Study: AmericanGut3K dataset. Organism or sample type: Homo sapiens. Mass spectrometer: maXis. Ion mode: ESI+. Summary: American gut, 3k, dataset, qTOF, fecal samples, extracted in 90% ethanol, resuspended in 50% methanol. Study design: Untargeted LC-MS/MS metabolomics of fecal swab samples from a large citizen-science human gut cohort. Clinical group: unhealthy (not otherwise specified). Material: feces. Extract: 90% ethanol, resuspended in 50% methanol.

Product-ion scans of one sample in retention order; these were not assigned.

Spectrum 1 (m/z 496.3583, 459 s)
strong (>30%): 283.2645
medium (5-30%): 89.0604 177.1136 284.2692 477.3799
weak (<5%): 133.0869 494.4039

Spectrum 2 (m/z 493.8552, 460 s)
strong (>30%): 283.2651
medium (5-30%): 89.0605 133.0874 284.2698 477.3807
weak (<5%): 117.0917 166.0894 177.1085 221.1396 485.3433 485.8394

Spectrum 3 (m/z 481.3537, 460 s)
strong (>30%): 481.3529
medium (5-30%): 283.2657 284.2666
weak (<5%): 83.0869 89.0617 133.0852 166.0905 177.1161 195.0836 227.2086 285.2678 309.2836 362.2260 479.3615

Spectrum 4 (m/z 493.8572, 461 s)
strong (>30%): 283.2651
medium (5-30%): 133.0847 177.1166 221.1410 255.2396 284.2696 285.2714 477.3797 478.3828 485.8342
weak (<5%): 85.1010 89.0594 117.0917 485.3429

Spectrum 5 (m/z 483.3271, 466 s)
strong (>30%): 481.3508

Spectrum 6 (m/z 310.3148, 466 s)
strong (>30%): 83.0862 87.0319 87.0575 103.0406 111.1088 135.1194 175.1443 212.2168 215.1492 237.1112 268.3151 270.2793
medium (5-30%): 106.1378 213.1617

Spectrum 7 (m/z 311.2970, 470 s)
strong (>30%): 311.2960
medium (5-30%): 85.1017 97.0989 109.1028 115.1012 121.0324 129.0905 147.1188 210.0717 227.1800 241.2027 309.2776

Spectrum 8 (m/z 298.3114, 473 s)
strong (>30%): 256.2657 298.3123
medium (5-30%): 257.2681
weak (<5%): 84.0839 123.1189

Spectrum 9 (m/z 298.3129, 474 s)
strong (>30%): 256.2645 298.3106
medium (5-30%): 257.2667
weak (<5%): 79.0552 97.1044 114.0941 116.1117 177.1659 238.2693 239.9641 257.2126

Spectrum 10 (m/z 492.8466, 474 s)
strong (>30%): 311.2960
medium (5-30%): 89.0607 133.0868 177.1136 312.3010
weak (<5%): 199.1282 221.1392 297.2817

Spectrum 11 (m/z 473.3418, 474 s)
strong (>30%): 311.2957
medium (5-30%): 89.0605 133.0868 171.1394 177.1131 227.2039 312.2996
weak (<5%): 87.0450 221.1436 267.2682 309.1926

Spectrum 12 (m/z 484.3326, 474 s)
strong (>30%): 311.2958
medium (5-30%): 89.0608 133.0868 312.3011
weak (<5%): 97.1026 227.2000 267.2705 313.3068 481.3549

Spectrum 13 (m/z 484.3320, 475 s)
strong (>30%): 311.2953
medium (5-30%): 89.0598 133.0868 267.2692 312.3006
weak (<5%): 83.0869 85.1022 95.0862 109.1021 166.0910 177.1108 188.1053

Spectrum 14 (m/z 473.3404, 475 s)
strong (>30%): 133.0865 311.2954
medium (5-30%): 89.0616 155.1024 177.1132 221.1418 267.2713 312.2994
weak (<5%): 227.2027 313.3003

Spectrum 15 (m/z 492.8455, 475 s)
strong (>30%): 311.2963
medium (5-30%): 89.0608 133.0863 177.1143 221.1386 312.2989
weak (<5%): 313.2969

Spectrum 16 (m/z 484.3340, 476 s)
strong (>30%): 311.2971
medium (5-30%): 89.0610 133.0878 267.2678 312.3003
weak (<5%): 83.0857 85.1032 90.0657 95.0867 166.0934 173.1570 232.1317 421.2404

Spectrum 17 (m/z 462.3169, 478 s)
strong (>30%): 283.2655 311.2957
medium (5-30%): 89.0627 133.0854 239.1459 267.2686 284.2717 312.2965
weak (<5%): 124.1256 183.2166 187.1820 200.0213 377.1336 431.7479

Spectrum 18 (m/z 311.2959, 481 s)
strong (>30%): 311.2962
weak (<5%): 88.0763 95.0860 247.2439

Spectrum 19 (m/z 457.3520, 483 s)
strong (>30%): 311.2962 457.3579
medium (5-30%): 85.0268 127.1057 199.1340 219.0197 281.2312 293.2501 312.3011 313.3087 387.7307 421.1569 454.3202 455.3239

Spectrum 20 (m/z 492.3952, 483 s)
strong (>30%): 311.2944
medium (5-30%): 163.0949 209.1019 272.3283 283.2687 284.2681 311.1974 311.2437 312.2914 313.2918 433.3928
weak (<5%): 119.0895 457.3596 489.3375

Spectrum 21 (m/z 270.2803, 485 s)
strong (>30%): 270.2813
medium (5-30%): 84.0820
weak (<5%): 97.1028 191.1814

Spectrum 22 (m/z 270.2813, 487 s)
strong (>30%): 270.2803
weak (<5%): 81.0711 83.0833 111.0803 154.1844 171.1349 182.0003 186.1887 195.0026 200.0041 251.9812 252.2800

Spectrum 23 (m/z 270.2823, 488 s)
strong (>30%): 270.2814
weak (<5%): 83.0874 190.1197

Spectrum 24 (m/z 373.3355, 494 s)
strong (>30%): 311.2974
medium (5-30%): 85.1000 123.1126 267.2700 285.2760 311.0283 311.1855 312.2986 313.3023
weak (<5%): 91.0554 147.1216 270.9695 357.0531 371.3408

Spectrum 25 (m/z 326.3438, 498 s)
strong (>30%): 326.3443
medium (5-30%): 88.0780 97.0640 115.0574 159.1204 177.1093 191.1789 238.1129 243.2052 254.2982 284.2998 285.2019 285.2958 324.3411

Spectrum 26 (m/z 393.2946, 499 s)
strong (>30%): 109.1031 115.0334 149.0244 175.1521 189.1624 199.1721 227.2023 233.2265 271.2000

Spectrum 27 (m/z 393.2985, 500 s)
strong (>30%): 393.3009
medium (5-30%): 109.1042 149.0231
weak (<5%): 113.1364 114.1449 121.0948 167.0339 177.1145 239.1496 251.1924 266.1279 281.1821 355.3314 391.3051

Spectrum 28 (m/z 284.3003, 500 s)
strong (>30%): 284.2964
weak (<5%): 83.0871 84.0818 88.0765 97.0996 120.9151 163.0956 177.1017 221.1546 259.8911 267.1332

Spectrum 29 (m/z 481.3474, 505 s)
strong (>30%): 481.3532
medium (5-30%): 83.0866 85.0298 138.1337 139.1462 199.1764 311.3002 319.3096 331.2698 345.2776 419.7964 423.3390 465.1808 479.2451

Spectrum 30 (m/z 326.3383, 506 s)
strong (>30%): 284.2962
medium (5-30%): 285.2992 286.3054
weak (<5%): 131.0886 185.1629

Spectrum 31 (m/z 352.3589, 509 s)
strong (>30%): 352.3599
medium (5-30%): 87.0428 95.0869 99.0794 100.0769 113.0960 189.1295 203.1325 220.1788 293.1976 310.3379 312.3237 333.1527

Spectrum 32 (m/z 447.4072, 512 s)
strong (>30%): 89.0608 133.0864 195.1225 311.2920 447.4071
medium (5-30%): 98.9850 107.0734 117.0906 177.1116 183.1786 231.1799 430.1092 445.2454 445.3110

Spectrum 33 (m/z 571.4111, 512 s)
strong (>30%): 569.4036
medium (5-30%): 81.0325 115.1119 117.0947 173.1535 571.4138
weak (<5%): 175.1347 185.1333 214.1590 231.2030 233.1738 275.1117 289.2382

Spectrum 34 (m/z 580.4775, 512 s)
strong (>30%): 311.2946 312.3021 580.4790
medium (5-30%): 115.1135 133.0869 171.1364 173.1534 214.1553 233.1750 243.1845 313.3064 577.3746 577.4009 578.4553

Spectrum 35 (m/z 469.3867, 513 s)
strong (>30%): 469.3895
medium (5-30%): 467.3325
weak (<5%): 89.0613 137.1281 188.1054 240.1243 299.2541 381.2736 408.4322 410.3909 454.3196 458.1811 466.5392 467.5442

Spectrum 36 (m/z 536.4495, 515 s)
strong (>30%): 311.2958
medium (5-30%): 119.0513 171.1384 177.0578 178.1060 203.1287 233.1254 282.2771 299.3020 312.2984 441.2639 519.4368 533.5509 534.5620

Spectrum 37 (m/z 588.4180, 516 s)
strong (>30%): 227.2025
medium (5-30%): 133.0873 183.1748 199.1705 228.2079 255.2338 345.3514 585.4300 585.9089 586.0471 586.4153 586.9042
weak (<5%): 171.1392 177.1126

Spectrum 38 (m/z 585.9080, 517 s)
strong (>30%): 227.2021
medium (5-30%): 133.0879 151.1484 199.1722 228.2059 255.2308 309.2828 345.3535 582.4021 583.4196 583.9355 585.9080
weak (<5%): 310.2840 582.9112

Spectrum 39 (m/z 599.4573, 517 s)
strong (>30%): 227.2016 599.4499
medium (5-30%): 87.0451 89.0583 117.0950 228.2056 596.4279
weak (<5%): 133.0869 173.1536 212.2054 227.1308 255.2397 287.6926 597.4439

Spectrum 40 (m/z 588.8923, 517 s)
strong (>30%): 227.2014 588.8885
medium (5-30%): 89.0600 95.0874 133.0873 199.1350 199.1719 228.2040 585.4373 585.9113 586.4102 586.9026
weak (<5%): 123.1175 255.2348

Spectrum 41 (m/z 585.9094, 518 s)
strong (>30%): 227.2036
medium (5-30%): 133.0887 199.1716 228.2068 255.2349 345.3520 583.4318 585.9108
weak (<5%): 89.0607 95.0868 183.1723 229.2043 333.1854 465.3920

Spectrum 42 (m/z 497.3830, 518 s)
strong (>30%): 494.5634 497.3825
medium (5-30%): 87.0461 98.9845 495.5732
weak (<5%): 83.0848 108.0911 155.0120 171.1378 221.2263 267.1706 382.3820 413.1971 495.4032

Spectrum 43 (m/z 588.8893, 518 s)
strong (>30%): 227.2013 588.8892
medium (5-30%): 87.0453 117.0934 175.1368 183.1749 199.1685 228.2059 233.1792 309.2744 585.9104 586.4167 586.9135
weak (<5%): 255.2381

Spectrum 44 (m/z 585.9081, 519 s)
strong (>30%): 227.2021
medium (5-30%): 199.1741 228.2041 255.2326 345.3617 583.4176 585.9094
weak (<5%): 123.1166 133.0879 171.1381 283.2613 405.3708 582.9122 583.9222

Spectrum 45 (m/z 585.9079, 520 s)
strong (>30%): 227.2025
medium (5-30%): 117.0936 151.1519 175.1379 199.1711 228.2062 255.2307 256.2404 283.2662 405.3713 525.4074 583.4409 585.9131
weak (<5%): 121.1007

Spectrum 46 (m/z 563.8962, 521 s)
strong (>30%): 227.2025
medium (5-30%): 117.0926 133.0867 199.1712 228.2043 229.2105 282.2770 283.2675 310.3152 311.2979 561.3204 561.3627 563.8991
weak (<5%): 555.3828

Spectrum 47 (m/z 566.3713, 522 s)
strong (>30%): 227.2016 566.3739
medium (5-30%): 89.0627 175.1356 228.2013 255.2345 310.3104 563.8921 564.4063
weak (<5%): 85.1041 117.0569 171.1336 283.2600 311.3022

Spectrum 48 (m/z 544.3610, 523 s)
strong (>30%): 227.2032 544.3602
medium (5-30%): 183.1831 186.1273 199.1391 199.1683 335.3105 456.7931 511.4456 535.1512 541.3674
weak (<5%): 191.0904 348.3788 541.8786

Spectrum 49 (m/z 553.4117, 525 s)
strong (>30%): 553.4068
medium (5-30%): 311.2944
weak (<5%): 171.1348 175.1407 179.1141 227.2009 228.2055 251.7163 312.2993 418.1490 550.4741 551.4021 551.4726 551.5631

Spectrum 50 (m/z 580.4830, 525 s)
strong (>30%): 117.0908 172.1417 175.1380 311.2932 580.4854
medium (5-30%): 86.0608 123.1197 133.0901 255.2353 257.2417 283.2624 312.2935 535.4503 578.4993

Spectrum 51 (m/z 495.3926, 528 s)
strong (>30%): 98.9841
medium (5-30%): 87.0446 143.1100 209.1671 267.1657 285.1867 435.3560 436.3694 457.3479 479.3963
weak (<5%): 125.1368 224.1178 275.2605 315.2280

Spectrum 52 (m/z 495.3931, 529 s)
strong (>30%): 98.9844
medium (5-30%): 95.0891 116.9945 267.1710 275.2874 435.3527 447.3947
weak (<5%): 87.0465 98.9620 157.1248 266.2603 344.1007 436.3535 457.3510

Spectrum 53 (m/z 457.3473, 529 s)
strong (>30%): 457.3413
medium (5-30%): 85.0239 89.0606 109.1048 155.0149 164.9106 227.1995 233.1657 289.1521 355.2708 437.3316 437.4579 454.3900 455.5027

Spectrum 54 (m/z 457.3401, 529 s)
strong (>30%): 457.3453
medium (5-30%): 85.0258 95.0837 129.0564 149.0989 155.0121 205.1030 239.1678 270.2556 399.3956 406.3248 454.1249 455.3407 455.4066

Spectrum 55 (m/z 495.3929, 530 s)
strong (>30%): 98.9856
medium (5-30%): 87.0507 116.9965 256.2379 268.1726 435.3180 435.3594 447.4205 457.3468 475.4116
weak (<5%): 111.1203 179.1147 379.3500 493.4063

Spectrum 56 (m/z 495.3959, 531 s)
strong (>30%): 98.9848
medium (5-30%): 98.9643 116.9937 267.1747 268.1835 435.3574 436.3638 457.3522 493.5516
weak (<5%): 97.1122 99.1190 125.0028 157.1248 378.9109

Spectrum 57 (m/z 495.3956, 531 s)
strong (>30%): 98.9852
medium (5-30%): 83.0894 90.0646 116.9974 267.1755 283.1797 435.3605 436.3547 457.3424 493.5411
weak (<5%): 153.1624 195.1394 283.1552 435.9662

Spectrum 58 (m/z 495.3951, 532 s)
strong (>30%): 98.9851
medium (5-30%): 265.1835 267.1759 435.3600
weak (<5%): 85.1024 116.9917 122.0792 123.1182 170.2059 179.1765 218.1214 268.1670 379.3343 457.3376

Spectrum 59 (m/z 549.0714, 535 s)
strong (>30%): 117.0906 175.1343 233.1792
medium (5-30%): 116.9943 152.1045 157.1262 176.1371 205.1593 206.1381 234.1884 284.2492 311.2942 381.2163 408.3011

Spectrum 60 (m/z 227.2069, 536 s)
strong (>30%): 185.9636 187.7144

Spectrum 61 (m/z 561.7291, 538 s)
strong (>30%): 282.2803 310.3132
medium (5-30%): 117.0929 215.1494 281.2988 283.2908 299.3081 309.3336 311.3118 327.3393 559.3405 559.3873
weak (<5%): 124.0875 133.0851

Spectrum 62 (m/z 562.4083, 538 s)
strong (>30%): 282.2813 310.3129
medium (5-30%): 117.0953 281.2974 283.2846 299.3083 309.3288 311.3116 327.3404 559.3791 560.3892
weak (<5%): 291.2201 300.3060 515.3209

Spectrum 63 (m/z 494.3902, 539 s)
strong (>30%): 98.9860
medium (5-30%): 222.1397 227.2003 267.1710 285.1882 435.3696 436.3514 457.3546 492.5510
weak (<5%): 89.0602 267.1310 270.3046 283.1776 295.1531

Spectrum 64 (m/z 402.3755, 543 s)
strong (>30%): 402.3769
medium (5-30%): 119.0885 142.0802 150.0902 152.0925 193.1041 258.2156 382.3682 400.2328
weak (<5%): 209.1281

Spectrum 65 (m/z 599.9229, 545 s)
strong (>30%): 227.2009 255.2316 599.9254
medium (5-30%): 85.1026 87.0465 89.0602 115.1116 117.0904 159.1095 228.2019 256.2368 597.4382 597.4682 598.4059

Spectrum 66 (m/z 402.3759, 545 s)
strong (>30%): 402.3732
medium (5-30%): 133.0664 150.0937 239.1831 264.1400 294.7570 344.3612 400.3165 400.3572

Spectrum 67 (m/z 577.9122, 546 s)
strong (>30%): 87.0451 117.0944 227.2051 575.3680 575.4296
medium (5-30%): 81.0337 98.9877 186.1274 215.1454 240.8386 244.1688 462.3272 514.9900 576.4088

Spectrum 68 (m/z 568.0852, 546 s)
strong (>30%): 282.2816 310.3127 565.5671 566.5711
medium (5-30%): 175.1330 227.1998 233.1787 281.2969 283.2849 299.3069 309.3293 311.3153 327.3371 328.3388

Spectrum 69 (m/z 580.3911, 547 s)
strong (>30%): 580.3904
medium (5-30%): 81.0319 117.0897 175.1346 186.1306 215.1411 227.2022 255.2291 256.2303 283.2606 284.2691 291.2104 577.9236 578.4166

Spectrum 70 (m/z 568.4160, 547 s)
strong (>30%): 282.2802 310.3120 565.5673 566.5732
medium (5-30%): 117.0919 175.1320 233.1828 255.2285 281.2954 283.2840 299.3065 309.3294 311.3151 327.3387

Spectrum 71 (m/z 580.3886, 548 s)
strong (>30%): 580.3893
medium (5-30%): 81.0321 117.0910 175.1358 215.1475 227.2003 255.2353 283.2622 291.2139 577.9105 578.4150
weak (<5%): 85.1016 233.1729 487.3317

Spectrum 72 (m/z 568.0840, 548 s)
strong (>30%): 282.2808 283.2842 310.3118 565.5687 566.5704
medium (5-30%): 117.0950 175.1332 233.1725 281.2953 299.3061 300.3106 309.3300 311.3159 327.3381

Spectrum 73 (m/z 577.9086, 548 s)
strong (>30%): 117.0920 215.1497 227.2015 255.2351 575.3799
medium (5-30%): 186.1249 228.2102 233.1743 291.2160 367.3647 371.2423 575.4253 575.7280 576.0975

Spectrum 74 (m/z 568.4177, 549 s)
strong (>30%): 282.2809 310.3104 565.5680 566.5750
medium (5-30%): 117.0915 146.1121 175.1341 227.2039 281.2942 283.2869 299.3101 309.3300 311.3167 327.3364

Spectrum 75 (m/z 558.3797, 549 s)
strong (>30%): 124.0882 558.3743
medium (5-30%): 111.1245 117.0951 171.1373 173.1543 227.2010 228.2140 255.2307 319.2048 435.3434 463.4204 525.6646 556.3669

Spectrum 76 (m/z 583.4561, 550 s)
strong (>30%): 117.0940 580.3889 583.4549
medium (5-30%): 81.0321 101.0586 115.0746 175.1349 233.1664 248.1647 273.1888 331.2215 580.8836 581.3915 581.4527

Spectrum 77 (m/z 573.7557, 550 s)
strong (>30%): 117.0930 175.1311 571.4471
medium (5-30%): 166.1279 189.1770 204.1519 215.1446 227.2027 233.1736 244.1674 262.1906 302.2139 570.4077 571.4098

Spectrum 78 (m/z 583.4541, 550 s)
strong (>30%): 581.4419 583.4534
medium (5-30%): 81.0693 117.0928 186.1248 233.1768 244.1696 255.2315 273.1888 283.2621 558.0163 580.3979 580.8979
weak (<5%): 81.0327

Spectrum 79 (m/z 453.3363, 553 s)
strong (>30%): 98.9838 187.0379 453.3316
medium (5-30%): 133.0895 156.1364 185.1345 205.0410 215.1433 249.1289 282.2801 352.1921 407.2966 451.2216 451.3987

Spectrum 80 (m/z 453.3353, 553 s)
strong (>30%): 98.9857 187.0384 453.3308
medium (5-30%): 101.0577 116.9989 160.0148 165.0573 188.0407 245.0999 257.1564 257.2230 259.1966 267.1757 434.3466

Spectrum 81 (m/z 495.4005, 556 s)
strong (>30%): 98.9848 267.1727 435.3628
medium (5-30%): 436.3574
weak (<5%): 87.0434 116.9970 457.3485 478.5014 493.2246

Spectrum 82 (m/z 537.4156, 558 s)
strong (>30%): 282.2796 537.4136
medium (5-30%): 98.9922 177.1172 185.1855 242.2903 255.2346 274.7991 281.2975 283.2804 298.2804 299.3024 535.3604 535.5688

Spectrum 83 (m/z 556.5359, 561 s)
strong (>30%): 284.2971 538.5204 556.5279
medium (5-30%): 87.0456 124.0864 175.1049 227.2013 252.2740 255.2958 270.2753 289.2946 520.5059 539.5260 554.4336

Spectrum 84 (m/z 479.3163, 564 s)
strong (>30%): 98.9852
medium (5-30%): 116.9969 267.1721 435.3625 436.3654
weak (<5%): 79.8938 435.2361 477.2883

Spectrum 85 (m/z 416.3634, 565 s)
strong (>30%): 151.0751 416.3635
medium (5-30%): 98.0749 150.0677 177.0938 191.1054 205.1231 219.1420
weak (<5%): 119.0869 122.0652 147.0827 191.0718 202.1371 207.2135

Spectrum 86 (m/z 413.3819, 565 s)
strong (>30%): 151.0760
medium (5-30%): 111.1146 135.0798 135.1151 151.0506 152.0821 163.0764 165.0892 177.0892 191.1106 205.1236 280.2144 411.3222 411.4798

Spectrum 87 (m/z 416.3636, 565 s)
strong (>30%): 151.0776 416.3671
medium (5-30%): 97.0963 131.0902 135.0834 150.1163 152.0872 152.1211 165.0979 176.1242 177.0946 191.1064 192.1122 205.1234

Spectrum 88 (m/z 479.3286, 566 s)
strong (>30%): 98.9852
medium (5-30%): 87.0440 267.1651 435.3646 479.3260
weak (<5%): 133.0853 436.3506

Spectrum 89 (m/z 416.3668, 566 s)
strong (>30%): 151.0771 416.3640
medium (5-30%): 86.1042 109.1034 150.0710 151.0022 151.0380 152.0810 178.0620 191.1027 205.1281 219.1375 397.3487 414.1920

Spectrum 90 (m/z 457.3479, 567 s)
strong (>30%): 457.3464
medium (5-30%): 272.1343 317.1925 411.2703 454.2822 454.4071 455.3480

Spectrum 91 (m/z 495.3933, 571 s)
strong (>30%): 98.9849 267.1737
medium (5-30%): 116.9920 435.3573 436.3616 457.3434
weak (<5%): 492.5502
